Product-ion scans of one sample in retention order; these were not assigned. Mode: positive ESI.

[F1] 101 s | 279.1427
84.926 10
95.055 6
98.946 6
105.038 9
121.035 7
123.013 13
145.075 6
152.055 6
152.927 6
161.074 11
163.051 48
163.108 7
164.054 5
188.893 6
194.910 7
200.013 6
203.084 32
210.008 10
212.928 8
219.120 7
221.096 97
222.103 16
225.040 7
257.093 7
261.129 25
261.976 9
262.133 6
279.142 100

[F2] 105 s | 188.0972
100.910 5
106.033 5
118.913 4
123.063 9
131.032 4
145.048 12
146.057 35
155.039 5
161.047 13
171.065 4
172.064 100
173.064 7
188.095 15

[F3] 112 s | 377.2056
163.049 47
177.066 100
178.069 9
207.079 44
208.082 5
239.110 6
269.123 4

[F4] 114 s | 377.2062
163.049 33
177.066 100
178.068 8
207.079 42
239.109 6
253.126 5

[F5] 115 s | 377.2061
163.049 42
177.066 100
178.069 10
207.079 44
239.109 6

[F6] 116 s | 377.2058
163.049 52
177.066 100
178.068 8
207.079 48
208.081 6
239.108 10

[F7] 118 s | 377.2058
163.049 46
177.066 100
178.069 14
207.079 52
239.108 10
253.123 4
273.084 7
283.143 4
291.099 5
331.023 5
375.207 4

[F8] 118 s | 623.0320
289.930 5
331.943 10
351.950 7
353.947 4
393.964 18
395.959 4
413.970 11
415.965 12
455.983 16
457.977 5
475.989 20
477.986 33
540.004 87
541.007 11
558.014 30
623.031 100

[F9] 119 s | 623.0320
289.929 6
329.947 4
331.942 11
351.951 8
353.947 4
373.957 4
393.963 18
395.957 4
413.970 12
415.966 11
455.983 17
457.978 5
475.990 18
477.985 30
478.988 4
540.004 86
541.007 9
558.015 26
623.032 100

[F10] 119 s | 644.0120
255.100 31
256.102 4
413.205 100
414.207 13
644.008 4

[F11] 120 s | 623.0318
269.921 4
287.935 4
289.930 7
290.914 4
291.926 4
331.943 11
351.950 8
353.947 4
393.964 21
413.970 14
415.966 11
455.983 16
457.978 6
475.990 19
477.985 33
478.983 4
540.004 87
541.008 10
558.016 27
623.031 100

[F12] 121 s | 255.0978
72.008 54
86.943 5
87.988 17
97.960 7
100.043 100
105.040 5
112.960 5
116.023 48
121.978 5
123.052 7
130.975 29
134.929 52
134.986 8
138.073 5
139.050 11
149.003 91
150.006 6
150.999 6
152.942 20
159.095 7
163.009 4
164.013 5
165.064 11
165.956 13
176.912 5
176.985 5
177.067 6
178.034 32
178.923 7
179.970 4
180.036 5
181.968 5
253.095 5
255.098 37

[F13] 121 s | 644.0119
100.043 4
255.098 32
256.101 7
413.206 100
414.207 14
644.010 7

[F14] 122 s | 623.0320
269.923 4
287.933 4
289.930 5
331.943 12
333.939 4
351.951 9
353.948 4
393.963 22
413.970 12
415.966 12
455.983 18
457.978 5
475.990 21
477.985 36
478.980 4
540.004 92
541.005 9
558.015 31
623.032 100

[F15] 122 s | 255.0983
72.007 27
81.036 5
84.924 7
87.988 36
98.943 6
100.044 88
105.038 12
116.023 35
121.072 5
130.974 21
134.929 34
135.093 6
135.993 9
137.000 4
138.980 4
149.004 100
150.008 7
151.002 12
152.943 6
159.950 5
163.008 9
165.066 8
165.954 5
166.959 6
167.001 6
178.035 26
178.929 4
179.043 5
179.971 34
180.977 5
191.126 4
207.971 8
255.096 18

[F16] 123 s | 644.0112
100.970 6
198.963 5
219.083 6
255.098 46
256.100 9
329.179 5
381.170 6
413.204 100
414.203 21
644.016 24

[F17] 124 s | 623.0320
125.963 4
289.931 5
331.944 9
351.949 7
393.963 21
395.958 4
413.970 13
415.966 12
455.983 16
457.978 5
475.990 19
477.985 32
478.986 4
540.004 90
541.007 10
558.014 26
559.018 5
623.031 100

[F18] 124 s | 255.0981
72.008 18
75.986 6
81.036 6
87.989 10
100.043 17
101.048 4
107.973 5
116.022 12
130.974 12
131.058 5
134.929 25
135.994 38
147.996 6
149.004 100
150.007 6
150.923 5
163.009 19
165.955 20
173.108 4
178.034 19
178.062 5
178.925 6
179.039 12
179.973 87
180.977 5
181.967 16
190.978 4
191.954 4
193.101 4
207.970 30
255.097 13

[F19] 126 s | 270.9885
72.008 36
72.961 12
87.988 100
119.966 6
123.053 5
123.088 4
152.917 4
152.965 6
152.995 8
160.973 4
165.065 4
165.957 10
166.964 7
170.935 5
176.984 6

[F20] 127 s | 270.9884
72.008 26
74.895 5
84.925 5
87.987 100
89.985 10
119.965 7
129.042 5
136.946 7
147.091 5
152.923 4
152.992 10
163.005 5
165.954 14
212.926 4

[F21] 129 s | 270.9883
72.009 21
84.926 6
87.988 100
119.965 10
121.073 5
135.090 5
148.986 4
152.919 7
152.993 7
165.956 12
166.961 9
170.089 5
170.931 6
194.973 4

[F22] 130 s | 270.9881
72.008 41
84.927 5
87.988 100
119.967 5
136.946 4
152.993 5
166.960 8
210.085 6

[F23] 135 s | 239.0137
72.007 100
84.925 47
102.937 5
105.003 14
134.928 4
134.951 5
162.950 25
176.957 5
180.962 14
194.074 5

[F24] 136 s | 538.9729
72.008 18
265.159 7
300.939 23
301.168 4
302.941 14
318.950 100
319.950 10
320.950 46
321.953 4
328.948 22
330.946 8
355.061 7

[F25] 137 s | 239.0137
72.008 100
84.925 90
105.003 6
105.038 13
134.950 6
137.067 5
142.133 16
152.963 8
162.950 35
180.962 18
194.072 7
198.975 8
205.923 7
210.116 5
223.935 5
227.045 5

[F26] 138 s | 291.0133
72.008 27
100.043 72
111.917 5
123.034 10
126.979 12
135.055 8
136.045 5
136.904 5
152.010 5
152.921 19
154.004 10
154.915 6
154.963 6
155.013 12
155.033 9
157.050 8
158.954 75
159.959 16
162.949 6
163.050 8
170.932 5
181.056 7
186.989 78
188.945 8
188.983 5
190.939 6
190.982 5
197.041 6
204.994 6
227.066 16
229.055 11
230.985 5
232.913 10
289.155 5
291.011 100

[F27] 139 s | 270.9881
72.007 46
84.926 5
87.988 100
88.992 6
89.984 9
105.040 4
107.054 5
119.964 7
136.949 5
152.995 4
154.959 6
163.022 5
165.063 5
165.954 16
166.963 8
177.029 4
184.059 4
185.109 4
191.040 5
195.082 7
228.947 4

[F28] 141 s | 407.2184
99.012 4
119.059 5
136.950 7
137.067 5
149.067 4
150.067 5
154.959 6
163.049 48
175.011 5
177.066 100
178.070 10
179.064 8
207.080 82
208.072 4
209.093 7
232.941 6
239.113 5
250.895 5
251.111 6
253.122 15
254.126 8
258.007 4
268.910 4
278.104 4
283.140 7
291.934 7
305.125 4
327.146 4
373.958 5
405.180 9
405.260 4

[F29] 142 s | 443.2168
177.066 47
178.068 5
207.079 29
208.083 4
253.123 2
283.136 4
305.122 2
337.148 5
349.149 4
351.165 5
381.178 38
382.178 5
383.190 13
384.194 3
411.190 2
413.205 33
414.208 6
443.217 100

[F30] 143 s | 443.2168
177.065 49
178.070 3
207.079 22
208.082 3
221.101 3
253.128 4
283.140 4
294.106 4
337.146 6
349.150 6
351.166 4
367.164 2
381.177 39
382.177 3
383.190 12
411.185 2
413.204 20
414.204 4
443.216 100

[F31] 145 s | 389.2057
105.040 5
136.946 13
148.997 20
151.049 4
154.959 10
172.970 6
177.066 100
178.068 13
207.081 20
225.023 5
248.891 4
253.126 6
387.222 9

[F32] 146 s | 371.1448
133.061 62
134.066 5
164.083 24
165.054 100
166.056 11
229.904 5
253.048 4
329.048 11
356.061 47
371.146 6

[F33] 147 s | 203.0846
84.925 11
134.950 5
145.050 4
146.057 15
147.064 7
161.048 5
172.065 100
173.068 15
186.082 10

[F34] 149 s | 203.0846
84.926 31
102.941 7
116.890 5
120.952 5
121.069 5
134.949 6
135.943 5
145.051 14
145.953 14
146.058 35
147.064 7
149.047 9
152.963 5
155.036 5
158.052 4
160.071 4
161.047 8
170.062 5
171.062 5
172.065 100
173.069 21
174.078 5
186.080 15
187.002 4

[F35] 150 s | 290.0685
69.032 9
74.895 7
95.053 12
97.032 6
107.017 16
121.071 7
129.040 6
136.946 10
147.080 7
149.072 6
152.923 11
154.920 8
157.075 6
161.109 8
168.020 40
170.935 15
179.062 8
184.992 7
189.067 6
206.079 25
207.082 12
216.064 13
217.070 19
218.076 7
220.058 13
233.067 7
234.074 33
239.039 6
243.089 7
244.058 12
245.062 8
261.067 8
262.070 43
263.074 13
272.054 15
290.068 100

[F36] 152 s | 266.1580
121.070 8
175.126 5
203.123 35
204.125 4
219.156 100
220.158 13
266.157 7

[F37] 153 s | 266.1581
161.074 5
203.123 29
204.127 6
219.156 100
220.158 15
243.982 6
266.156 6

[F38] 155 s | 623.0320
289.931 5
331.944 9
351.950 7
353.945 4
393.963 16
413.970 11
415.966 10
455.983 14
457.979 5
475.989 16
477.984 28
540.004 84
541.008 8
558.015 25
623.032 100

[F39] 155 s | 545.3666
87.987 24
96.996 30
109.071 21
111.049 20
117.040 16
119.057 29
121.072 16
123.052 27
133.074 20
135.054 17
137.069 22
145.037 18
145.075 37
147.092 24
153.066 14
155.082 20
157.076 19
159.095 21
161.108 31
163.051 42
163.088 16
165.105 17
173.109 19
181.064 33
181.100 15
183.081 21
183.116 38
205.104 18
205.137 14
207.081 16
223.150 100
224.156 16
245.136 15
249.169 36
320.949 19
341.203 17

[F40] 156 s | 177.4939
72.959 10
81.926 12
87.989 100
88.990 8
91.023 21
98.944 13
100.971 19
107.055 9
121.977 26
124.983 11
130.973 9
132.983 8
133.073 8
133.937 8
134.929 14
135.991 8
148.999 8
152.933 7
156.978 12
163.091 9
164.016 10
165.982 9
174.991 14
175.981 9

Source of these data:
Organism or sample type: Cyanobacteria
Mass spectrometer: maXis
Method: C18 reversed phase, ESI, maXis Q-TOF
Title: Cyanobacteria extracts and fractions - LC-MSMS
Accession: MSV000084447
